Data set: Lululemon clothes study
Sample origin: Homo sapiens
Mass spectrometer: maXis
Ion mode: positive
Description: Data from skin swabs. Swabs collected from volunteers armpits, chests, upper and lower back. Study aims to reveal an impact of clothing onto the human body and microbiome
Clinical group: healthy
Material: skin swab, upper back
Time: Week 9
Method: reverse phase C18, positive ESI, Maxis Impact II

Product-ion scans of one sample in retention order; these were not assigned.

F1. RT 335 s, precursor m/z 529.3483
529.3505 1.000
527.3250 0.276
527.2808 0.259
153.1229 0.247
391.7468 0.230
412.2348 0.224
521.1852 0.218
85.0617 0.207
526.3372 0.207
143.1067 0.201

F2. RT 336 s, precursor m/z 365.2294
365.2278 1.000
313.2610 0.255
363.2067 0.236
195.1291 0.229
169.0780 0.217
187.0389 0.210
315.2433 0.204
241.1584 0.198
181.1299 0.191
210.1312 0.191

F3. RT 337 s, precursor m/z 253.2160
235.2069 1.000
217.1969 0.653
133.1017 0.368
111.1154 0.343
147.1203 0.298
179.1395 0.293
113.0966 0.269
123.0810 0.260
139.1099 0.252
109.1040 0.248

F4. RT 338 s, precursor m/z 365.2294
365.2316 1.000
357.6937 0.269
348.2579 0.262
167.0928 0.255
343.1961 0.255
113.0971 0.248
359.1415 0.248
256.1935 0.214
273.1454 0.214
293.1583 0.214

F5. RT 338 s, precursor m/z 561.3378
561.3367 1.000
559.3284 0.555
345.2005 0.488
346.2074 0.469
227.1315 0.348
249.1534 0.335
245.1425 0.287
445.2628 0.281
277.1772 0.274
401.2312 0.274

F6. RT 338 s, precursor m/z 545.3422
545.3440 1.000
543.3255 0.648
277.1723 0.512
429.2648 0.424
403.2357 0.408
265.0991 0.384
269.1886 0.384
525.3349 0.376
430.2550 0.360
223.1087 0.352

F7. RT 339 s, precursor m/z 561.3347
561.3361 1.000
559.3372 0.385
133.1065 0.333
345.2067 0.319
559.3557 0.301
559.3259 0.216
551.7739 0.202
482.2907 0.188
193.1243 0.183
161.0927 0.174

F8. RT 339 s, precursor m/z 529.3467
529.3532 1.000
527.3279 0.395
305.1752 0.265
156.0797 0.259
251.0963 0.247
297.2158 0.241
350.6884 0.241
357.6518 0.241
230.1233 0.222
498.9864 0.222

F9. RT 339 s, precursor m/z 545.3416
545.3458 1.000
429.2582 0.436
263.2073 0.335
265.1393 0.292
335.1818 0.271
543.3195 0.266
371.2169 0.229
329.2146 0.223
543.2768 0.223
461.2939 0.213

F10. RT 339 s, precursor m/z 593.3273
593.3277 1.000
591.3257 0.531
232.1397 0.415
543.3347 0.346
575.2920 0.338
223.0608 0.292
378.1428 0.292
275.1312 0.277
440.2449 0.269
150.0680 0.261

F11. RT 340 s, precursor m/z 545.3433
545.3464 1.000
543.3269 0.232
259.1325 0.214
488.3243 0.214
345.2054 0.205
427.2578 0.195
257.1087 0.191
261.1157 0.191
429.2643 0.191
401.2483 0.182

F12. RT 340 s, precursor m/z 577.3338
577.3370 1.000
435.2573 0.395
575.3174 0.354
97.1031 0.313
303.1572 0.299
277.1420 0.272
492.8175 0.272
435.2241 0.259
219.1031 0.245
301.1943 0.245

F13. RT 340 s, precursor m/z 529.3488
529.3495 1.000
413.2614 0.232
495.3141 0.224
527.3351 0.211
446.1561 0.202
471.3066 0.197
390.1810 0.184
191.1327 0.175
323.2651 0.162
83.0461 0.158

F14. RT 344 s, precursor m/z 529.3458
529.3469 1.000
527.3503 0.422
261.1105 0.410
413.2649 0.335
527.3086 0.323
272.2196 0.311
511.3774 0.261
387.1994 0.236
414.2645 0.236
228.1122 0.230

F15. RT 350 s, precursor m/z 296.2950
296.2951 1.000
85.0397 0.237
93.0699 0.217
273.1351 0.177
277.2094 0.177
286.1656 0.157
105.0685 0.151
197.1371 0.151
95.0807 0.146
201.1813 0.141

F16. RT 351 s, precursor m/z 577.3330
577.3388 1.000
361.2044 0.764
275.1256 0.708
575.3143 0.387
245.1312 0.368
211.1341 0.358
261.1395 0.340
271.1901 0.340
273.2305 0.330
411.2155 0.330

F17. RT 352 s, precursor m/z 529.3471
529.3492 1.000
527.3262 0.371
413.2644 0.308
293.2241 0.253
409.1731 0.190
207.0935 0.181
327.1901 0.167
149.1008 0.154
435.2941 0.154
108.0864 0.149

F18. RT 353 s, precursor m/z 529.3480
529.3506 1.000
527.3267 0.528
413.2643 0.515
329.2012 0.260
471.2963 0.260
471.3291 0.221
491.4037 0.174
245.1422 0.162
124.0814 0.157
155.1058 0.157

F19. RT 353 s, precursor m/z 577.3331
577.3351 1.000
387.2156 0.347
361.1961 0.312
98.0650 0.306
191.0721 0.282
209.1248 0.271
575.3291 0.265
261.1525 0.235
305.0776 0.235
446.2570 0.235

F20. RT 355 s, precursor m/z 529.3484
529.3492 1.000
413.2647 0.521
471.3101 0.250
527.3362 0.245
511.3800 0.224
455.2740 0.199
254.1192 0.179
379.2397 0.173
387.2655 0.173
111.0139 0.168

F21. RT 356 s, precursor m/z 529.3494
529.3516 1.000
413.2643 0.774
527.3309 0.457
261.1074 0.330
231.1729 0.318
472.3180 0.283
129.0958 0.272
195.1153 0.272
107.0889 0.266
193.1646 0.266

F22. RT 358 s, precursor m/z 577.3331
577.3344 1.000
291.1959 0.389
227.1304 0.237
273.2502 0.237
293.2066 0.237
539.3310 0.232
575.4002 0.205
289.2360 0.200
575.3026 0.200
162.0647 0.189

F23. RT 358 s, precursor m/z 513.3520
513.3522 1.000
511.3252 0.420
143.1063 0.306
239.1233 0.287
175.1178 0.280
129.0572 0.255
197.0224 0.217
510.3628 0.210
121.1003 0.204
296.2036 0.204

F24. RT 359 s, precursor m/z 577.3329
574.1803 1.000
577.3338 0.857
575.1718 0.443
575.3328 0.379
275.1250 0.357
575.3829 0.357
291.1965 0.343
461.2567 0.336
329.2000 0.286
157.1188 0.279

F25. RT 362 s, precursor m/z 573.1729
573.1736 1.000
414.6749 0.068
101.1157 0.066
216.1261 0.065
421.2705 0.063
157.1089 0.061
233.0771 0.061
336.1488 0.058
381.0880 0.058
407.7089 0.058

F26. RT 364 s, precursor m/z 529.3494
529.3467 1.000
527.2894 0.221
472.2989 0.174
141.0494 0.162
195.1346 0.158
508.3269 0.158
259.2461 0.150
471.3075 0.150
151.1090 0.146
354.0564 0.146

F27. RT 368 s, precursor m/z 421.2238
341.2660 1.000
342.2693 0.289
341.2245 0.225
419.1726 0.193
113.0872 0.166
300.1550 0.166
170.0582 0.160
145.1013 0.150
146.9797 0.150
137.1320 0.144

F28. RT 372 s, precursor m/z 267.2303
97.0987 1.000
113.1402 0.923
154.0981 0.923
251.1468 0.897
135.1146 0.872
249.2191 0.846
109.0993 0.744
195.1736 0.744
223.2007 0.718
129.1003 0.692

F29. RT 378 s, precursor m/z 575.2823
575.2851 1.000
301.1329 0.171
495.3885 0.108
243.1433 0.097
573.3434 0.089
345.2018 0.078
573.4004 0.076
186.0779 0.074
277.1421 0.074
193.1175 0.072

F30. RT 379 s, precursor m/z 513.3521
513.3548 1.000
89.0584 0.368
166.1336 0.226
301.1424 0.226
221.1138 0.219
245.0707 0.219
95.0496 0.213
223.0994 0.213
277.2613 0.213
189.1281 0.206

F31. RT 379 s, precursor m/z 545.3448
545.3423 1.000
329.2095 0.771
163.0732 0.472
468.3928 0.417
365.1552 0.386
451.3570 0.354
371.1005 0.307
355.2265 0.299
322.2490 0.291
133.0835 0.276

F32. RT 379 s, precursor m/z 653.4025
653.4058 1.000
651.4191 0.459
349.2352 0.376
257.1437 0.361
619.3929 0.338
635.3866 0.316
379.9028 0.308
453.3399 0.301
637.4061 0.301
133.0858 0.293

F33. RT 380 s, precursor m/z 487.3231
487.3210 1.000
199.1077 0.239
407.3354 0.176
471.4274 0.176
112.0287 0.166
125.0938 0.166
223.1232 0.166
275.1563 0.166
408.3458 0.151
187.1477 0.146

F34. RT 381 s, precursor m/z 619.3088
619.3121 1.000
499.3585 0.174
617.3933 0.098
257.2445 0.083
285.2247 0.066
105.0704 0.064
265.0970 0.064
305.2110 0.062
500.3624 0.061
335.7613 0.059

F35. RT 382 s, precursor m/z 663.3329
663.3354 1.000
543.3864 0.146
661.3847 0.066
561.3981 0.058
323.2039 0.057
239.0864 0.054
544.3875 0.047
584.3765 0.045
661.4264 0.045
559.3823 0.038

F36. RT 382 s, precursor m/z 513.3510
513.3495 1.000
245.1338 0.250
397.2777 0.245
511.3458 0.245
227.1960 0.241
455.3074 0.231
371.2690 0.175
454.2177 0.170
478.3010 0.170
161.0622 0.160

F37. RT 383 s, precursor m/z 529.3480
529.3469 1.000
413.2657 0.392
527.3270 0.365
221.1316 0.260
455.2830 0.254
471.3098 0.232
235.1501 0.227
305.1750 0.215
252.1006 0.210
257.1182 0.210

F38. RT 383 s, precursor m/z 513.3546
513.3567 1.000
511.3188 0.250
135.1175 0.218
163.1109 0.192
79.0554 0.181
81.0672 0.181
161.1230 0.181
185.1398 0.181
257.2299 0.181
133.0697 0.176

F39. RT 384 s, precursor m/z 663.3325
663.3345 1.000
661.3906 0.158
661.4556 0.134
544.3963 0.118
504.3026 0.116
365.2615 0.113
319.2101 0.111
299.1791 0.108
325.2286 0.108
365.1342 0.108

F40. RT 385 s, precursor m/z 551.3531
551.3537 1.000
465.2458 0.142
549.3434 0.100
473.3463 0.074
246.9134 0.072
183.1050 0.070
175.0888 0.066
325.2383 0.066
470.9560 0.066
121.0630 0.064

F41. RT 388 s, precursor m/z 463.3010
463.3037 1.000
424.3006 0.056
152.0703 0.051
271.1739 0.051
259.1020 0.048
423.1528 0.048
193.1230 0.045
230.1506 0.044
175.0811 0.041
186.0814 0.041

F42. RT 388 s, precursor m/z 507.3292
507.3297 1.000
133.0843 0.071
435.2697 0.053
187.0633 0.049
421.2190 0.048
316.2357 0.046
157.1038 0.043
268.1553 0.041
456.2874 0.041
107.0723 0.039

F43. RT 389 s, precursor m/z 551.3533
551.3553 1.000
549.3258 0.190
548.3476 0.129
441.7628 0.100
99.1170 0.098
245.1892 0.095
265.1148 0.090
189.0460 0.087
240.1574 0.087
249.1089 0.087

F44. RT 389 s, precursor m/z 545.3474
545.3447 1.000
329.2135 0.586
115.0760 0.274
133.0821 0.250
529.3817 0.240
450.3387 0.216
530.3656 0.212
429.2635 0.197
161.1154 0.192
254.1507 0.192

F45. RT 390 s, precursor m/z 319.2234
319.2230 1.000
303.2610 0.201
109.1040 0.164
278.1904 0.151
288.2680 0.146
231.0605 0.123
195.0705 0.119
285.2531 0.105
272.0137 0.100
293.0416 0.100

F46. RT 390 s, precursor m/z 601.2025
601.2056 1.000
479.1678 0.290
233.1935 0.171
228.1997 0.162
233.0764 0.158
332.3073 0.158
450.7188 0.158
204.1295 0.154
357.1996 0.149
227.2089 0.145

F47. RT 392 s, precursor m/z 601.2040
601.2061 1.000
264.1492 0.234
284.2694 0.234
319.2224 0.229
233.0736 0.198
381.0924 0.189
332.1875 0.185
367.7129 0.159
415.2595 0.159
444.2943 0.159

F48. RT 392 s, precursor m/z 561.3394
561.3436 1.000
308.2055 0.468
559.3885 0.468
273.1612 0.404
190.1042 0.394
253.1989 0.383
345.2020 0.372
559.3298 0.372
123.0312 0.351
379.1538 0.351

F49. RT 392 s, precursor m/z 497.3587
497.3584 1.000
495.2989 0.278
239.1799 0.272
241.2147 0.267
495.3459 0.257
379.2120 0.209
95.0845 0.183
99.0793 0.178
466.3128 0.178
171.0568 0.173

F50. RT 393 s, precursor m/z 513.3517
513.3531 1.000
327.1998 0.541
398.2787 0.236
397.2750 0.233
511.3385 0.169
327.1688 0.118
456.3172 0.118
265.1634 0.110
328.2098 0.110
395.2621 0.105

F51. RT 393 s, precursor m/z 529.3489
529.3496 1.000
527.3370 0.687
413.2626 0.672
246.1412 0.336
509.3857 0.305
503.3016 0.260
517.7769 0.260
526.3195 0.260
181.0842 0.252
345.2053 0.252

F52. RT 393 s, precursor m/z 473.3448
473.3452 1.000
354.2101 0.212
125.0972 0.189
95.8570 0.167
225.1267 0.162
391.2822 0.162
323.2221 0.149
210.1225 0.144
235.1929 0.144
133.1050 0.140

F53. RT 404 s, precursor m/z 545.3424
545.3478 1.000
329.2101 0.624
105.0705 0.495
543.3307 0.312
388.2547 0.272
371.2186 0.257
303.1948 0.252
213.1208 0.218
191.0996 0.213
277.0623 0.213

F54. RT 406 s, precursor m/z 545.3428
545.3478 1.000
105.0700 0.752
329.2084 0.631
543.3350 0.255
371.2249 0.245
387.2484 0.223
465.3854 0.182
330.2116 0.168
123.0453 0.150
451.3232 0.146

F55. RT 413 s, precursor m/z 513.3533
513.3546 1.000
397.2703 0.145
101.0633 0.132
98.0668 0.101
117.0958 0.093
398.2691 0.093
109.0990 0.090
511.8026 0.090
141.0965 0.088
261.0604 0.085

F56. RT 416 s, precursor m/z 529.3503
529.3478 1.000
387.2452 0.448
526.4352 0.295
413.2635 0.262
527.3410 0.251
177.1125 0.240
97.0599 0.224
251.1057 0.219
217.1195 0.197
313.1269 0.197

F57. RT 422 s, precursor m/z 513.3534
513.3556 1.000
397.2712 0.383
439.2828 0.187
398.2779 0.179
118.0365 0.115
265.1537 0.115
313.2079 0.112
456.3171 0.112
249.1466 0.109
511.3431 0.109

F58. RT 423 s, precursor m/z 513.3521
513.3524 1.000
397.2691 0.141
398.2761 0.141
439.2799 0.124
456.3210 0.112
255.2266 0.109
223.1380 0.106
347.2149 0.106
133.0651 0.103
371.2528 0.103

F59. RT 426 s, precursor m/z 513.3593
513.3589 1.000
133.0850 0.966
397.2724 0.788
89.0608 0.636
406.2501 0.627
511.3391 0.610
239.1488 0.593
178.1101 0.568
177.1153 0.475
398.2743 0.458

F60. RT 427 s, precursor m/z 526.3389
526.3412 1.000
255.2306 0.339
447.2622 0.232
211.1079 0.142
523.8303 0.142
221.1345 0.128
515.3506 0.128
413.2720 0.126
313.2114 0.123
177.1077 0.117

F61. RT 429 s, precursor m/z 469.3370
133.0866 1.000
89.0594 0.897
391.3442 0.808
195.1251 0.609
177.1124 0.468
285.2850 0.333
459.2741 0.321
197.2242 0.282
221.1363 0.282
414.2609 0.276

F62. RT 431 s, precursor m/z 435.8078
89.0586 1.000
133.0873 0.985
205.0722 0.569
109.0991 0.538
285.2473 0.538
377.2111 0.538
99.1169 0.523
181.0786 0.523
358.2955 0.523
435.8107 0.508

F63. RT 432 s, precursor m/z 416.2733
416.2747 1.000
117.0906 0.149
177.1130 0.140
85.1057 0.136
370.1263 0.132
89.0602 0.123
141.0516 0.123
187.0985 0.123
205.0979 0.123
151.1504 0.118

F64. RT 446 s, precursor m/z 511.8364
511.8362 1.000
269.2453 0.448
166.0882 0.366
133.0871 0.339
509.8591 0.268
239.1481 0.257
254.1411 0.251
502.2879 0.219
178.1164 0.213
397.2680 0.208

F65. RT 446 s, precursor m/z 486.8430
478.8384 1.000
177.1147 0.978
478.3322 0.902
133.0882 0.663
89.0585 0.609
482.2645 0.609
289.1703 0.533
364.2198 0.522
269.2458 0.511
419.2141 0.500

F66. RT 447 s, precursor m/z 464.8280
177.1108 1.000
133.0846 0.883
351.1988 0.787
89.0612 0.622
221.1419 0.602
351.7013 0.515
383.3153 0.515
299.2931 0.485
97.1011 0.466
456.8281 0.456

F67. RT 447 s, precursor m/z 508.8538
188.1026 1.000
89.0547 0.949
283.2620 0.949
395.2158 0.872
473.2931 0.846
145.1205 0.795
506.3490 0.795
276.0690 0.769
494.4238 0.769
133.0844 0.744

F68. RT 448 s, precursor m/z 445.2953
445.2956 1.000
133.0902 0.235
89.0628 0.223
333.1923 0.177
283.1691 0.162
437.2358 0.149
434.3347 0.128
210.1135 0.119
329.1814 0.110
421.3063 0.104

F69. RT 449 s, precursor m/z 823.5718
823.5734 1.000
819.6187 0.049
820.5452 0.033
820.6312 0.022
821.5463 0.020
819.5327 0.018
177.1023 0.011
99.1169 0.010
498.3672 0.010
346.9015 0.010

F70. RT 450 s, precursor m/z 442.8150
177.1129 1.000
133.0863 0.833
276.1544 0.571
441.2256 0.500
221.1431 0.440
329.1807 0.417
330.1884 0.393
217.1015 0.369
377.2107 0.369
426.3120 0.369

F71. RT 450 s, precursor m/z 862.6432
862.6445 1.000
133.0861 0.177
371.2188 0.149
177.1141 0.142
845.6059 0.142
89.0609 0.109
341.1406 0.096
859.5870 0.096
99.0752 0.089
664.4969 0.089

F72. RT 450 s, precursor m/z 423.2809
423.2812 1.000
99.1149 0.318
133.0901 0.318
420.7668 0.310
151.0941 0.279
231.9906 0.279
397.8044 0.256
393.2300 0.248
251.0390 0.240
113.0785 0.217

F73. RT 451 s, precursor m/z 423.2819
423.2829 1.000
408.2235 0.880
420.9679 0.760
307.1823 0.720
171.1690 0.680
240.2346 0.640
363.0918 0.620
177.1212 0.580
133.0858 0.540
203.1918 0.520

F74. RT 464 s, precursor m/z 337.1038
337.1043 1.000
230.0991 0.168
335.1891 0.155
210.8535 0.148
100.0730 0.142
335.2328 0.097
177.2007 0.084
295.0977 0.084

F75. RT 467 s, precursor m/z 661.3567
661.3553 1.000
541.4093 0.241
542.4153 0.176
582.3974 0.151
621.3955 0.126
363.2246 0.119
173.1155 0.112
211.0936 0.108
310.1317 0.108
187.1342 0.104

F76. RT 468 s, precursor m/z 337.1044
337.1027 1.000
115.1103 0.313
133.1020 0.304
121.1027 0.209

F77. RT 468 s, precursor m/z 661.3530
661.3571 1.000
541.4039 0.283
117.0909 0.163
542.4164 0.148
172.1188 0.134
579.3980 0.124
309.1823 0.110
226.9143 0.102
204.1697 0.099
381.3097 0.099

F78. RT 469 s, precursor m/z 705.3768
705.3798 1.000
702.4836 0.229
585.4375 0.141
675.4769 0.116
227.1274 0.099
117.0887 0.096
703.4930 0.082
436.9503 0.079
541.2250 0.076
203.1778 0.073

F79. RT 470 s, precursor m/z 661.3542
661.3600 1.000
117.0934 0.135
373.2061 0.131
625.3187 0.124
659.6458 0.120
219.1255 0.116
136.0614 0.113
186.8864 0.113
659.4235 0.109
145.1373 0.102

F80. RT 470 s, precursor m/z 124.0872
124.0861 1.000
124.1103 0.211
123.0919 0.204

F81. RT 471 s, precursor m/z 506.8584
505.3412 1.000
133.0849 0.984
427.3361 0.812
89.0592 0.719
330.2271 0.594
419.2388 0.562
98.1045 0.547
373.2214 0.547
111.1347 0.531
113.1402 0.531

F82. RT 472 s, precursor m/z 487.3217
487.3249 1.000
485.3855 0.313
89.0571 0.206
195.1235 0.183
476.3322 0.179
481.2590 0.176
210.1254 0.168
405.3557 0.141
221.1465 0.137
283.1786 0.137

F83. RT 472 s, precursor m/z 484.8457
351.2032 1.000
476.3339 0.883
83.0864 0.817
111.1153 0.800
179.1172 0.633
123.1161 0.583
442.8141 0.583
341.2209 0.550
85.1022 0.517
221.1198 0.517

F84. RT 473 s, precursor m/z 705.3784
705.3846 1.000
585.4360 0.182
586.4202 0.092
542.4437 0.073
586.4553 0.073
177.1133 0.065
585.3632 0.060
361.2726 0.055
691.3196 0.047
239.0908 0.044

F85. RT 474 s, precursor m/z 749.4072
749.4075 1.000
629.4678 0.241
630.4698 0.155
239.0868 0.121
283.0979 0.086
667.9623 0.071
746.9835 0.071
647.4673 0.068
522.6049 0.062
747.1522 0.062

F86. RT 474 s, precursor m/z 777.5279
777.5360 1.000
775.5454 0.537
591.3026 0.361
267.1972 0.343
148.0983 0.306
522.3546 0.287
283.0242 0.278
650.3640 0.269
681.3854 0.269
694.0230 0.269

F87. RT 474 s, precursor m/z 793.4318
793.4364 1.000
692.4950 0.109
790.5282 0.109
673.4849 0.106
693.4979 0.097
269.1017 0.094
365.3073 0.088
131.0671 0.085
690.4920 0.085
259.1787 0.082

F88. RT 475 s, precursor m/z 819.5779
819.5808 1.000
815.5651 0.026
815.6333 0.026
817.6159 0.026
177.1186 0.024
261.9467 0.021
678.0217 0.021
816.6220 0.021
261.1384 0.020
385.3450 0.019

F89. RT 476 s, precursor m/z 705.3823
705.3834 1.000
585.4335 0.246
586.4380 0.111
159.0946 0.101
239.1432 0.101
278.2572 0.098
300.2896 0.098
363.1716 0.098
488.7941 0.098
606.4645 0.098

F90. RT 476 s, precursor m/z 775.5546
775.5558 1.000
773.5963 0.041
691.4960 0.030
772.5889 0.025
648.4819 0.025
439.2511 0.023
296.9035 0.018
296.2827 0.018
195.1236 0.017
771.6006 0.017

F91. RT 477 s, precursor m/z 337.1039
337.1080 1.000
335.1855 0.420
205.9805 0.269
133.9695 0.210
300.8593 0.185
259.8719 0.151
317.8635 0.151
312.8523 0.084

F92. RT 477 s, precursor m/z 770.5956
770.6011 1.000
89.0592 0.270
691.5067 0.241
133.0873 0.208
754.5901 0.178
692.4973 0.162
97.0992 0.158
279.1815 0.158
109.0868 0.149
179.1813 0.137

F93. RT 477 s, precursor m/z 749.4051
749.4103 1.000
629.4587 0.221
97.0678 0.187
155.1059 0.162
177.1875 0.162
649.4559 0.157
542.3373 0.153
153.0961 0.149
191.1025 0.140
585.4246 0.119

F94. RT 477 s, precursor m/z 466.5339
466.5351 1.000
242.2793 0.169
420.1104 0.169
438.7253 0.154
205.0413 0.147
267.1585 0.147
297.2776 0.147
339.2815 0.147
464.8611 0.132
427.8275 0.110

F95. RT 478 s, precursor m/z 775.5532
775.5557 1.000
772.6037 0.124
771.5992 0.060
566.7494 0.051
692.4765 0.049
89.0677 0.044
691.4289 0.041
372.9364 0.039
350.7067 0.037
301.2701 0.036

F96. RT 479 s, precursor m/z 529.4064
529.4078 1.000
457.3513 0.215
203.1065 0.185
256.2056 0.180
191.1243 0.165
511.0647 0.155
256.2630 0.150
470.6664 0.145
427.2999 0.140
293.1473 0.130

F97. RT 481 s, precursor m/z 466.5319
466.5295 1.000
165.0749 0.133
209.1417 0.129
204.0780 0.112
117.0927 0.108
173.1518 0.104
137.0501 0.100
233.0169 0.100
260.1089 0.096
416.9601 0.096

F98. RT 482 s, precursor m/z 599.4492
599.4485 1.000
229.1573 0.084
357.0452 0.074
558.8829 0.074
209.1477 0.071
596.3785 0.071
561.2913 0.069
596.4742 0.069
81.0366 0.063
207.0992 0.058

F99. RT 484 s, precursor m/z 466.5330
466.5324 1.000
447.3909 0.168
180.9152 0.145
101.0714 0.139
233.0018 0.133
264.8486 0.133
209.1563 0.127
446.3954 0.121
322.3523 0.116
200.0950 0.110

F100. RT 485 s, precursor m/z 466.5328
466.5328 1.000
257.0735 0.108
314.2096 0.108
123.1138 0.098
419.7836 0.091
147.1185 0.081
464.2855 0.078
269.2422 0.054
464.5258 0.044
382.8273 0.037

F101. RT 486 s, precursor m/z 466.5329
466.5323 1.000
393.3570 0.117
443.2960 0.117
268.1911 0.107
287.8862 0.107
220.1702 0.102
432.4075 0.102
177.1635 0.096
387.2901 0.091
428.7628 0.081

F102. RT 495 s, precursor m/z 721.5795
145.1222 1.000
146.1259 0.242
217.1831 0.189
99.0793 0.156
289.2370 0.135
91.0806 0.099
175.1342 0.094
290.2405 0.084
367.2738 0.079
595.5958 0.071

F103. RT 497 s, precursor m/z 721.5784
145.1233 1.000
146.1253 0.222
217.1754 0.189
289.2349 0.170
91.0712 0.156
283.1484 0.151
446.0258 0.141
505.4127 0.141
677.4510 0.132
281.0478 0.127

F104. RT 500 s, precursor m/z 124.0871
124.0875 1.000
123.0940 0.118
124.0393 0.068
124.1680 0.062
122.8533 0.053

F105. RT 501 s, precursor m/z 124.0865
124.0857 1.000
123.0904 0.125
123.9662 0.121
124.0362 0.104
124.1503 0.038

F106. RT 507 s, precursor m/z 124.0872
124.0875 1.000
82.9083 0.018

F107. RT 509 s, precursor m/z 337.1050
337.1060 1.000
198.1869 0.204
128.1132 0.191
184.1547 0.185
184.1763 0.185
320.2855 0.172
328.0697 0.172
80.9506 0.159
293.1984 0.159
321.3092 0.153

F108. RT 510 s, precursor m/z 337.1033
337.1018 1.000
303.2991 0.240
223.0933 0.178
162.9150 0.171
298.2222 0.163
295.1830 0.147
208.8397 0.124
333.2155 0.109
335.1887 0.078
166.1130 0.047

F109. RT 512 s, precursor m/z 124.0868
124.0876 1.000
123.0912 0.170
123.8618 0.124
124.0347 0.101

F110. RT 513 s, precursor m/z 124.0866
124.0874 1.000
123.0902 0.247
124.0348 0.143
124.1346 0.104
124.1191 0.075
123.0586 0.071

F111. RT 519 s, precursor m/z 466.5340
466.5324 1.000
98.0253 0.085
240.1505 0.074
333.3202 0.067
355.3082 0.061
464.4602 0.061
440.2602 0.052
265.1140 0.050
427.3237 0.050
242.2847 0.046

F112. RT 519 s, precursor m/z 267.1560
267.1541 1.000
112.1190 0.254
249.2088 0.246
203.1429 0.193
208.2066 0.184

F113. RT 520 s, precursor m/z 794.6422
145.1223 1.000
146.1269 0.292
217.1811 0.242
289.2334 0.237
361.2928 0.100
78.9154 0.084
626.3329 0.082
216.1809 0.079
162.9986 0.076
373.3356 0.074

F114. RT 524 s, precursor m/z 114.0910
114.0917 1.000
104.3186 0.064

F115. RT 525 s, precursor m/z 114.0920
114.0914 1.000
112.2458 0.155

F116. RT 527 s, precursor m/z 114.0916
114.0912 1.000
114.1101 0.245

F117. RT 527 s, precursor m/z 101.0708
101.0710 1.000
101.0863 0.282

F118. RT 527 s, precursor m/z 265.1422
265.1396 1.000
84.0617 0.686
226.2632 0.686
139.0906 0.608
161.1379 0.608
81.0312 0.569
249.1400 0.569
154.0879 0.490
164.0276 0.412
138.9052 0.373
